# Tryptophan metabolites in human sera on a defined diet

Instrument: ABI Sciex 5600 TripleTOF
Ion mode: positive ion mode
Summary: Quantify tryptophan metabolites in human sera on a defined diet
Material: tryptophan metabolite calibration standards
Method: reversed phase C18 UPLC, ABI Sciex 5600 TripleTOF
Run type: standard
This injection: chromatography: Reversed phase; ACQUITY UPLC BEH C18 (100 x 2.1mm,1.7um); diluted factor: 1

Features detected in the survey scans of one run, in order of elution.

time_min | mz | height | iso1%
11.69 | 121.076 | 6.5e1 | -
11.69 | 143.096 | 5.1e1 | -
11.73 | 175.995 | 2.3e2 | -
11.73 | 241.139 | 1.7e2 | -
11.73 | 115.103 | 1.3e2 | -
11.73 | 258.915 | 1.1e2 | -
11.73 | 237.171 | 9.1e1 | -
11.73 | 144.079 | 7.9e1 | -
11.77 | 161.029 | 1.8e2 | -
11.77 | 201.099 | 1.7e2 | -
11.77 | 178.179 | 1.7e2 | -
11.77 | 186.240 | 1.5e2 | -
11.77 | 371.150 | 1.5e2 | -
11.77 | 149.108 | 1.5e2 | -
11.77 | 153.071 | 1.2e2 | -
11.77 | 100.941 | 9.4e1 | -
11.77 | 130.099 | 9.0e1 | -
11.85 | 234.118 | 2.0e2 | -
11.85 | 225.136 | 1.9e2 | -
11.85 | 183.121 | 1.7e2 | -
11.85 | 178.141 | 1.5e2 | -
11.85 | 125.107 | 1.4e2 | -
11.85 | 115.086 | 1.3e2 | -
11.85 | 303.921 | 1.2e2 | -
11.85 | 223.161 | 1.1e2 | -
11.85 | 185.006 | 1.1e2 | -
11.85 | 199.191 | 1.1e2 | -
11.85 | 104.079 | 1.0e2 | -
11.85 | 156.059 | 9.1e1 | -
11.85 | 192.160 | 8.5e1 | -
11.88 | 109.111 | 2.0e2 | -
11.88 | 103.084 | 1.6e2 | -
11.88 | 181.107 | 9.4e1 | -
11.88 | 191.126 | 8.7e1 | -
11.88 | 127.124 | 8.0e1 | -
11.88 | 323.186 | 8.0e1 | -
11.88 | 152.087 | 7.7e1 | -
11.88 | 85.072 | 6.6e1 | -
11.88 | 81.059 | 5.6e1 | -
11.88 | 52.008 | 4.8e1 | -
